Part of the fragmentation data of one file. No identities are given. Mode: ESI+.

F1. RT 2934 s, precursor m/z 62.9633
46.9691   76, 62.9635   100

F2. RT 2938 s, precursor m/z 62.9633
46.9678   35, 61.0060   7, 62.9636   100

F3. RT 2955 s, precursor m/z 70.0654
40.0267   17, 41.0392   24, 42.0334   13, 43.0541   6, 58.1292   3,
68.3445   1, 70.0644   100

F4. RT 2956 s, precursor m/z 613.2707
44.0494   7, 70.0663   3, 87.0915   5, 90.9757   5, 153.0538   6,
174.0231   6, 191.1051   6, 217.0400   3, 241.1345   3, 241.1584   5,
251.1150   8, 267.1124   7, 286.1239   7, 305.1792   6, 313.1219   5,
314.8970   4, 476.1680   4, 476.1935   3, 508.2096   17, 509.2189   4,
517.0207   7, 522.2123   6, 566.2072   5, 569.2134   5, 581.2390   100,
582.2405   21, 583.2605   4, 585.0774   4

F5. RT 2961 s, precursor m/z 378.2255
43.0180   11, 57.0341   6, 135.0791   24, 163.1477   4, 172.0941   4,
179.1061   100, 217.1566   4, 223.1322   40, 300.1409   4, 350.9837   4,
378.2211   6

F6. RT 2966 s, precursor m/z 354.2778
67.0547   30, 81.0347   44, 81.0698   45, 83.0859   87, 85.0296   38,
93.0692   81, 97.0649   42, 111.0780   40, 121.0645   41, 121.0994   44,
141.0683   35, 147.1154   72, 149.1300   59, 159.1137   43, 170.1017   33,
173.1320   72, 199.0198   87, 203.1406   74, 217.0294   51, 219.1715   58,
227.1397   49, 237.1613   45, 263.1687   39, 294.0792   33, 312.2368   32,
319.2411   52, 337.2517   42, 354.2736   100

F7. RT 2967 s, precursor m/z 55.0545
40.0300   25, 53.0390   100

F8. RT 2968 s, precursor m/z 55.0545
43.7778   18, 53.0386   100, 53.2428   12

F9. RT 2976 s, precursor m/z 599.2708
43.0174   2, 100.1108   2, 189.1028   4, 271.1390   2, 280.1053   4,
280.2277   2, 281.1296   3, 282.1054   4, 284.1505   2, 285.1206   21,
286.1281   3, 287.1353   2, 297.1216   14, 299.1345   5, 301.1503   5,
313.1114   4, 313.1529   7, 315.1745   3, 383.2378   2, 426.1969   3,
460.2118   2, 464.1793   4, 527.3417   3, 564.2493   2, 581.2359   36,
582.2580   36, 583.2535   4, 599.2619   100

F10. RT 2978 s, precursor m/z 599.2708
99.0809   2, 121.0631   2, 197.1047   2, 211.0797   2, 243.1474   2,
250.2109   2, 267.1089   2, 281.1246   2, 282.1115   6, 285.1209   18,
286.1242   4, 289.0438   2, 297.1209   12, 299.1387   9, 300.1397   2,
312.1253   2, 313.1181   7, 313.1513   30, 409.1687   2, 464.1754   2,
465.2765   2, 509.2230   2, 535.2244   2, 564.2484   2, 581.2382   39,
582.2574   52, 583.2595   13, 599.2698   100

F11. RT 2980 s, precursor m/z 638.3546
75.0445   3, 83.0483   3, 85.0275   8, 135.0008   2, 135.1133   3,
159.1184   3, 169.0939   1, 173.1334   2, 175.1494   2, 176.0332   1,
187.1461   3, 200.1354   4, 203.1419   3, 227.1384   1, 229.1109   2,
245.0991   1, 329.1608   4, 332.2620   3, 343.2261   2, 462.2788   4,
462.3179   39, 462.4293   2, 463.3246   4, 505.1575   2, 521.2174   1,
541.0828   2, 575.0814   1, 638.3510   100

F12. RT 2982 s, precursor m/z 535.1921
57.0701   4, 81.0691   4, 100.1117   4, 113.9633   50, 121.0990   4,
125.0611   4, 147.1159   5, 149.1321   4, 154.9895   10, 159.1170   4,
171.1028   4, 187.1453   4, 193.9192   100, 194.9182   4, 202.9974   5,
234.9444   21, 235.9508   3, 283.2404   37, 284.2450   4, 355.1709   11,
359.1395   3, 359.2170   12, 414.2086   13, 435.1262   49, 436.1273   4,
453.1351   5, 476.9832   3, 535.1860   5

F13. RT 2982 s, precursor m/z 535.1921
81.0689   3, 113.9628   47, 114.9671   4, 133.1029   6, 145.1021   4,
154.9892   13, 173.1323   4, 193.9189   100, 234.9464   25, 283.2395   28,
355.1710   14, 359.2167   9, 414.2058   13, 421.1810   3, 435.1258   34,
436.1240   3, 453.1385   6, 517.2714   4, 535.1846   4

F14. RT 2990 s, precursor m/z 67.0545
40.0185   50, 41.0390   100, 65.0391   21, 67.0558   36

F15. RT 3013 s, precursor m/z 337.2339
43.0542   47, 45.0345   45, 55.0538   58, 67.0537   62, 80.0578   49,
81.0701   64, 93.0700   100, 109.0894   46, 112.1172   44, 113.0619   40,
119.0858   43, 125.0594   46, 131.0850   46, 133.1001   85, 135.1175   50,
149.0970   40, 175.1098   46, 175.1468   62, 179.1058   47, 191.1062   44,
201.0908   40, 203.1783   77, 251.0145   84, 275.1962   43, 277.2147   37,
301.2102   50, 319.2282   54, 337.2295   62

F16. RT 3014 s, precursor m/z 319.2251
43.0541   58, 55.0541   62, 67.0551   100, 77.0042   41, 87.0439   46,
93.0676   51, 95.0856   63, 109.0631   60, 109.0992   48, 122.9829   46,
147.0783   95, 154.0279   66, 162.0762   59, 171.1156   55, 185.0956   91,
187.1092   64, 189.0893   72, 197.0938   52, 199.1096   80, 199.1476   41,
203.1026   45, 205.0947   53, 217.1557   92, 233.1488   50, 273.2164   46,
277.0335   46, 301.1779   49, 301.2186   76

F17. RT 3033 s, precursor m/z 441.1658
59.0485   9, 117.0927   3, 119.0490   21, 123.0784   4, 129.0541   3,
142.9377   100, 265.1021   4, 265.1755   4, 305.0981   27, 306.1010   3,
363.8833   3

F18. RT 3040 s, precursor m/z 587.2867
77.0431   4, 86.0953   5, 111.0825   5, 154.9899   6, 253.9704   4,
278.1458   4, 284.1111   8, 299.1357   3, 344.1684   9, 346.1957   7,
360.2026   5, 383.2012   6, 385.1808   5, 394.2008   5, 404.1940   10,
412.0088   6, 419.2188   16, 427.2435   3, 431.2211   4, 434.2304   6,
462.1994   68, 463.2079   57, 464.2117   17, 519.2095   4, 525.2267   5,
561.2391   7, 569.1969   4, 587.2854   100

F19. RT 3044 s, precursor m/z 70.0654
42.0336   10, 42.0404   6, 43.0557   2, 53.0389   21, 55.0404   5,
70.0648   100

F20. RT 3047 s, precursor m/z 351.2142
43.0205   10, 71.0860   17, 79.0539   8, 93.0709   9, 100.1128   11,
115.0373   10, 117.0697   16, 150.1339   11, 151.1094   21, 157.0983   10,
161.0968   11, 197.0836   9, 205.1500   12, 215.0444   16, 223.1156   10,
225.0395   10, 231.1345   9, 237.0976   14, 239.1799   9, 245.1521   10,
253.1188   11, 259.2025   12, 263.1566   12, 288.2029   9, 305.1415   9,
315.1844   9, 333.1754   11, 351.2126   100

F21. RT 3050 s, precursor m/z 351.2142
43.0177   14, 59.0500   6, 71.0490   12, 83.0503   6, 95.0492   10,
111.0785   5, 123.1158   9, 125.0569   5, 137.1306   10, 147.0771   7,
147.1143   5, 149.0815   6, 155.0893   5, 175.1468   5, 185.1141   6,
203.1010   11, 227.0265   6, 229.1533   6, 233.1110   9, 235.0926   6,
244.0680   6, 248.0469   7, 253.0954   5, 289.1101   7, 307.2524   5,
333.1621   8, 333.2060   6, 351.2119   100

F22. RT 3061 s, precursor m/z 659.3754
76.0381   4, 209.1316   4, 337.2500   4, 355.2625   4, 400.2820   8,
401.2824   4, 412.2793   21, 413.2851   4, 418.2239   3, 430.2930   100,
431.3019   13, 448.3043   49, 449.3107   10, 466.3161   50, 467.3183   7,
506.1894   4, 523.1125   5, 559.3248   3, 571.9775   3, 606.3224   4,
642.3446   8

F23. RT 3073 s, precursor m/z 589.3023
136.9262   8, 138.0892   8, 143.0834   5, 155.1049   6, 169.1174   13,
204.9765   7, 253.1861   7, 259.1732   9, 260.0914   6, 260.1779   6,
262.1645   8, 283.1191   7, 297.1164   18, 298.0080   14, 299.1327   7,
323.1125   6, 396.2104   5, 413.2738   7, 416.6691   12, 460.2890   7,
464.2164   100, 485.1326   12, 518.3090   7, 524.7784   7, 538.1945   6,
538.8271   13, 548.7997   8, 589.2994   99

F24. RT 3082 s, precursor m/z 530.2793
100.1121   5, 105.0707   7, 109.1016   4, 145.1012   6, 149.1308   7,
175.1436   5, 183.1136   6, 203.1425   4, 203.1756   5, 211.1503   9,
213.1630   5, 215.1770   14, 224.1236   4, 225.1646   4, 229.1950   4,
245.1262   5, 274.0591   4, 280.1933   4, 289.1366   5, 306.2076   4,
318.2000   8, 320.2052   4, 321.2562   6, 337.2485   5, 339.2668   13,
384.0967   4, 414.2996   100, 415.2993   17

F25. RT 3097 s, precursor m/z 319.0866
81.0696   5, 91.0528   3, 93.0698   5, 95.0861   4, 109.0982   3,
125.9977   6, 133.1009   4, 145.0975   4, 147.0109   19, 161.1342   4,
167.0372   69, 172.9890   17, 173.0965   3, 173.1310   3, 185.1317   5,
191.0004   100, 192.0044   6, 283.2030   3, 319.0833   73

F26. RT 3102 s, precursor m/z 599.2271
123.0807   7, 140.0768   3, 147.0124   3, 184.0710   12, 191.0072   3,
252.1029   7, 256.1122   4, 261.1728   3, 269.1283   7, 276.1248   4,
297.1200   3, 313.1200   4, 319.0842   84, 345.1430   4, 388.2244   3,
423.2899   3, 425.2362   3, 427.2608   3, 441.2380   5, 481.2659   4,
488.9749   4, 552.9984   5, 553.2087   3, 567.0973   3, 581.2379   40,
582.2430   8, 590.7839   3, 599.2292   100

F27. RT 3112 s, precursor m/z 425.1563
81.0684   4, 85.0639   5, 97.0616   4, 98.9588   5, 100.1126   4,
109.1006   7, 130.0836   5, 169.0818   4, 176.9995   3, 177.0894   8,
192.9321   4, 213.1069   3, 226.9986   4, 232.0685   4, 238.1801   4,
260.9785   3, 296.1077   3, 297.1591   5, 315.1931   3, 336.1383   3,
337.1383   5, 345.1022   3, 345.1519   5, 350.1850   4, 351.2316   3,
364.0722   4, 407.1737   4, 425.1561   100

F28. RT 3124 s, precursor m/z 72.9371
40.0253   5, 42.0327   8, 44.0491   7, 44.9967   11, 55.9338   94,
56.0490   3, 72.9360   100

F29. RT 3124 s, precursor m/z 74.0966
44.0494   36, 45.0563   8, 46.0646   100, 56.9340   7, 74.0954   43

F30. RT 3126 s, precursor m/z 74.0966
42.0333   17, 44.0485   16, 45.0574   8, 46.0653   100, 56.9347   8,
74.0960   35

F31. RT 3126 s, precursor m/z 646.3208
217.0297   12, 452.2732   15, 470.2850   100, 471.2929   13, 646.3172   75

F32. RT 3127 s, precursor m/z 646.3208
217.0306   3, 452.2748   18, 470.2847   100, 471.2874   17, 646.3166   74

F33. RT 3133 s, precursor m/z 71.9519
42.0339   36, 44.0500   100, 55.0532   15, 55.9346   20, 55.9549   10,
57.0580   38, 71.9517   84

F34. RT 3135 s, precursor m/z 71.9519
44.0499   79, 55.0544   3, 55.9358   14, 55.9581   25, 56.0503   8,
71.9527   100

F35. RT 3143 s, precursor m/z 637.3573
205.1082   3, 220.0930   3, 285.1870   4, 353.2228   3, 461.3220   88,
462.3238   14, 565.2785   3, 637.3531   100

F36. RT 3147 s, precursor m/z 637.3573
70.0638   5, 86.0952   5, 99.9612   5, 208.1057   3, 220.0927   19,
235.2009   6, 308.1186   5, 353.2285   4, 405.9343   4, 425.3394   3,
461.3215   98, 462.3229   13, 476.7502   5, 484.2562   4, 619.2112   5,
620.0961   5, 637.3533   100

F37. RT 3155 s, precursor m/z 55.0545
53.9395   100, 53.9660   3, 54.1227   2, 54.9372   50, 55.0530   19

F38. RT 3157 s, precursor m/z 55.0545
53.9388   13, 54.9378   100

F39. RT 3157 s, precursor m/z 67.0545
40.0182   28, 41.0391   100, 41.2652   3, 51.0218   3, 67.0534   22

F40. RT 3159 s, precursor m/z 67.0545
40.0192   21, 41.0389   100, 65.0394   27, 67.0542   31

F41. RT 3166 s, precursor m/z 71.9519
40.0216   3, 42.0339   19, 44.0505   55, 55.0544   49, 55.9354   35,
55.9567   22, 56.0497   19, 57.0578   49, 71.9517   100

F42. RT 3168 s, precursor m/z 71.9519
42.0338   8, 42.3971   4, 44.0507   70, 44.2572   4, 55.0544   23,
55.9343   23, 56.0514   9, 57.0580   24, 71.9518   100

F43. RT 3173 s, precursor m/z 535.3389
60.0459   3, 89.0609   4, 96.0885   4, 100.1123   100, 101.1143   11,
119.0836   5, 207.0918   9, 235.0963   54, 264.1516   4, 291.1465   53,
297.0444   4, 306.1697   34, 347.0817   3, 352.1752   14, 362.2220   24,
403.1506   3, 408.2252   11, 418.2204   18, 436.2304   6, 487.2486   5,
502.9671   4, 535.3347   5

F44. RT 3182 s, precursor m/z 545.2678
422.2133   3, 424.2249   5, 466.2048   4, 468.2180   100, 469.2190   11,
486.2275   13

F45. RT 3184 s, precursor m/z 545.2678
422.2082   4, 424.2259   5, 458.2251   4, 466.2010   7, 468.2182   100,
469.2220   15, 486.2277   15, 545.2612   4

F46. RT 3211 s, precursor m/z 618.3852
85.0292   4, 182.0787   4, 299.1371   3, 301.1160   7, 365.2657   4,
368.1722   2, 424.3395   6, 442.3506   80, 443.3521   12, 618.3836   100

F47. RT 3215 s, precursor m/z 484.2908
85.0283   10, 91.0526   4, 97.0648   5, 100.1104   6, 105.0679   5,
141.0170   42, 147.1156   7, 159.0267   17, 159.1159   3, 175.1475   4,
199.1464   11, 213.1627   3, 255.2083   100, 256.2116   5, 273.2188   86,
274.2234   12, 291.2301   5, 431.2421   6

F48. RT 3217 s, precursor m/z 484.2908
100.1123   4, 115.1120   4, 125.0972   3, 141.0181   56, 145.1002   5,
147.1153   4, 148.0031   4, 150.1340   4, 152.0698   4, 159.0294   7,
162.1109   4, 162.1351   7, 177.0378   9, 189.1239   3, 199.1433   4,
215.1802   3, 255.2093   100, 256.2077   4, 273.2190   80, 274.2263   11,
291.2313   8, 302.6922   5, 309.1310   4, 309.1704   3, 313.0522   3,
343.2294   3, 452.1547   3, 466.2126   3

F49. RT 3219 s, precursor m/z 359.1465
45.0348   6, 57.0707   7, 81.0691   4, 95.0846   4, 97.0650   6,
109.0984   5, 113.0573   5, 133.0997   9, 141.0414   4, 149.0170   4,
153.0484   5, 153.0859   4, 159.0786   4, 175.1488   5, 177.0877   7,
179.0887   4, 187.1485   11, 189.0135   4, 199.1451   5, 201.1609   10,
203.0294   7, 211.1448   6, 229.8575   5, 257.9491   4, 323.2001   4,
341.2101   5, 347.9989   4, 359.1444   100

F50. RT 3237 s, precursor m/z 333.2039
41.0400   17, 46.0645   22, 60.0797   16, 69.0700   20, 93.0712   15,
119.0853   21, 123.0819   21, 125.0940   20, 129.0690   15, 133.0659   21,
151.0640   14, 157.1028   13, 159.0807   15, 167.1036   16, 187.0849   16,
197.8861   16, 210.1011   19, 224.8888   27, 241.0966   15, 253.1621   15,
269.1810   21, 272.9941   13, 275.1099   18, 283.1084   19, 287.1967   17,
315.1914   18, 315.3049   17, 333.2019   100

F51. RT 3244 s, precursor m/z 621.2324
46.0645   3, 70.0662   2, 104.0540   2, 204.0602   2, 255.1183   2,
274.0855   2, 303.2012   2, 306.0590   3, 311.1823   4, 313.1159   3,
321.1216   6, 323.1010   32, 327.1602   2, 334.7192   3, 335.0920   2,
383.1470   2, 391.1605   2, 425.0486   2, 441.1298   2, 453.0573   3,
486.1608   4, 487.1611   2, 496.2097   2, 506.1576   2, 561.3369   2,
589.1149   2, 603.2964   3, 621.2292   100

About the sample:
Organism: Homo sapiens
MS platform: 6545 Q-TOF LC/MS
Project: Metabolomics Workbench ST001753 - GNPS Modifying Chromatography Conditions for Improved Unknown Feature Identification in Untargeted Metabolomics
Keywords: GNPS
